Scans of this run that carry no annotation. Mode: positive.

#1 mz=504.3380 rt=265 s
166.080 : 48,
170.116 : 41,
182.076 : 50,
194.112 : 68,
199.178 : 43,
213.118 : 100,
215.134 : 43,
216.119 : 46,
225.039 : 46,
225.117 : 49,
227.055 : 47,
229.150 : 48,
230.132 : 71,
232.054 : 45,
248.147 : 60,
251.099 : 41,
256.090 : 41,
263.171 : 96,
268.297 : 45,
291.169 : 49,
301.112 : 43,
303.169 : 48,
313.128 : 49,
329.205 : 41,
339.189 : 47,
359.104 : 45,
432.849 : 43,
501.233 : 41

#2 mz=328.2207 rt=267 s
120.075 : 9,
146.054 : 7,
158.077 : 5,
166.091 : 8,
168.059 : 7,
169.128 : 100,
170.021 : 5,
170.132 : 5,
179.076 : 5,
183.143 : 36,
185.096 : 5,
194.111 : 5,
197.124 : 13,
200.890 : 5,
201.927 : 5,
208.140 : 5,
208.935 : 6,
229.152 : 6,
231.166 : 13,
241.093 : 6,
242.092 : 8,
251.182 : 5,
258.127 : 5,
269.145 : 8,
280.161 : 9,
280.184 : 6,
281.164 : 8,
297.143 : 6

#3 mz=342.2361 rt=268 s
129.060 : 13,
130.058 : 15,
134.089 : 13,
137.089 : 26,
155.101 : 100,
156.104 : 22,
167.111 : 10,
168.058 : 10,
172.127 : 75,
173.111 : 10,
178.063 : 13,
181.127 : 17,
182.087 : 14,
183.144 : 65,
184.148 : 12,
191.921 : 10,
197.103 : 10,
197.123 : 16,
199.177 : 13,
210.073 : 11,
211.140 : 13,
212.121 : 14,
222.944 : 10,
227.078 : 21,
241.127 : 14,
249.130 : 16,
253.094 : 11,
275.099 : 20

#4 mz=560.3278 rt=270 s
129.049 : 7,
131.064 : 8,
133.080 : 79,
134.083 : 8,
155.065 : 61,
156.068 : 11,
173.076 : 22,
175.092 : 9,
177.106 : 60,
195.118 : 6,
199.091 : 30,
213.119 : 21,
217.102 : 17,
221.134 : 15,
239.145 : 11,
243.119 : 30,
257.134 : 7,
261.130 : 100,
262.132 : 8,
283.172 : 7,
287.147 : 27,
305.156 : 33,
327.199 : 7,
331.174 : 10,
349.184 : 12,
375.201 : 8,
455.246 : 7,
543.303 : 13

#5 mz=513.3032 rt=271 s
133.080 : 9,
155.065 : 8,
172.066 : 80,
173.072 : 10,
177.106 : 11,
181.128 : 5,
185.087 : 6,
195.119 : 7,
197.123 : 7,
199.140 : 10,
199.175 : 7,
202.951 : 5,
209.124 : 7,
213.119 : 41,
215.972 : 6,
227.135 : 6,
227.171 : 5,
229.151 : 7,
240.130 : 10,
243.120 : 9,
257.157 : 54,
258.161 : 13,
285.152 : 100,
286.156 : 12,
292.163 : 17,
305.152 : 5,
325.148 : 9,
455.245 : 6

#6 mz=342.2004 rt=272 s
118.081 : 5,
129.059 : 26,
130.060 : 5,
137.091 : 5,
138.088 : 4,
140.064 : 4,
146.054 : 5,
155.101 : 100,
166.079 : 6,
169.128 : 10,
170.076 : 8,
172.128 : 35,
173.112 : 6,
173.131 : 9,
174.106 : 6,
182.089 : 4,
189.060 : 4,
197.124 : 97,
198.128 : 8,
200.064 : 4,
203.112 : 4,
207.106 : 6,
222.945 : 5,
228.090 : 5,
245.122 : 9,
275.099 : 10,
299.046 : 5,
308.156 : 7

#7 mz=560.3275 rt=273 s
125.053 : 11,
131.064 : 9,
133.080 : 100,
151.091 : 16,
155.065 : 79,
156.068 : 10,
173.076 : 41,
175.091 : 26,
177.107 : 66,
178.110 : 10,
195.117 : 34,
199.092 : 29,
213.115 : 8,
217.102 : 20,
219.118 : 14,
221.133 : 9,
239.145 : 34,
243.119 : 36,
257.135 : 10,
261.130 : 25,
287.146 : 42,
305.158 : 30,
331.173 : 26,
349.184 : 18,
455.249 : 10,
499.273 : 11,
543.302 : 34,
544.304 : 16

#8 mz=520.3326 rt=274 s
131.064 : 3,
133.080 : 100,
134.083 : 5,
175.092 : 7,
177.107 : 76,
178.110 : 5,
219.118 : 2,
221.134 : 12,
239.145 : 3,
265.161 : 3,
283.171 : 3,
503.307 : 5

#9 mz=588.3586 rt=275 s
133.080 : 11,
173.076 : 10,
175.091 : 10,
177.107 : 17,
213.120 : 79,
214.122 : 9,
225.094 : 36,
226.082 : 12,
243.105 : 89,
244.109 : 13,
278.148 : 10,
296.158 : 16,
306.141 : 23,
310.175 : 11,
311.170 : 20,
312.172 : 11,
314.170 : 12,
324.155 : 13,
328.195 : 14,
338.181 : 33,
339.164 : 13,
340.162 : 9,
342.165 : 12,
356.190 : 100,
357.195 : 22,
389.130 : 10,
469.268 : 11,
543.303 : 19

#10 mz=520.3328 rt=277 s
133.080 : 100,
134.084 : 3,
155.063 : 6,
175.092 : 4,
177.107 : 75,
178.112 : 5,
195.117 : 5,
213.118 : 12,
215.134 : 5,
221.133 : 12,
225.042 : 5,
225.121 : 3,
229.149 : 7,
235.087 : 3,
239.144 : 3,
256.104 : 3,
261.017 : 3,
262.027 : 3,
265.161 : 3,
292.125 : 3,
293.098 : 3,
293.160 : 3,
307.199 : 3,
310.170 : 3,
325.209 : 5,
369.969 : 3,
372.134 : 3,
503.307 : 5

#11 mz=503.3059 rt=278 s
133.080 : 41,
159.085 : 31,
164.919 : 22,
166.081 : 18,
172.127 : 32,
183.143 : 100,
201.118 : 23,
211.140 : 56,
213.118 : 50,
215.133 : 23,
225.039 : 20,
227.135 : 19,
233.146 : 34,
251.134 : 18,
257.142 : 18,
259.161 : 18,
262.025 : 31,
267.109 : 19,
268.300 : 20,
279.129 : 20,
280.139 : 18,
311.160 : 19,
312.191 : 34,
313.194 : 23,
329.148 : 33,
330.199 : 53,
346.195 : 20,
501.203 : 19

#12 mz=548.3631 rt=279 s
192.005 : 18,
210.086 : 16,
211.138 : 17,
213.119 : 100,
214.096 : 18,
215.112 : 16,
218.017 : 16,
225.039 : 28,
227.055 : 22,
229.116 : 22,
243.109 : 21,
245.123 : 24,
255.131 : 16,
262.024 : 42,
286.083 : 30,
287.014 : 23,
302.105 : 18,
303.110 : 19,
337.012 : 17,
340.113 : 19,
346.964 : 20,
357.141 : 16,
379.129 : 18,
404.144 : 16,
510.202 : 18,
527.310 : 18,
546.225 : 16,
546.275 : 19

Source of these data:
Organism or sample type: Aspergillus niger
Instrument: impact II
Study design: Aspergillus niger ATCC 1015 was grown in three different media (YPD, AF6 and EG:JM) to compare its metabolite profiles.
Medium: EG:JM
Strain: ATCC 1015
Data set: Aspergillus niger ATCC 1015 in different media
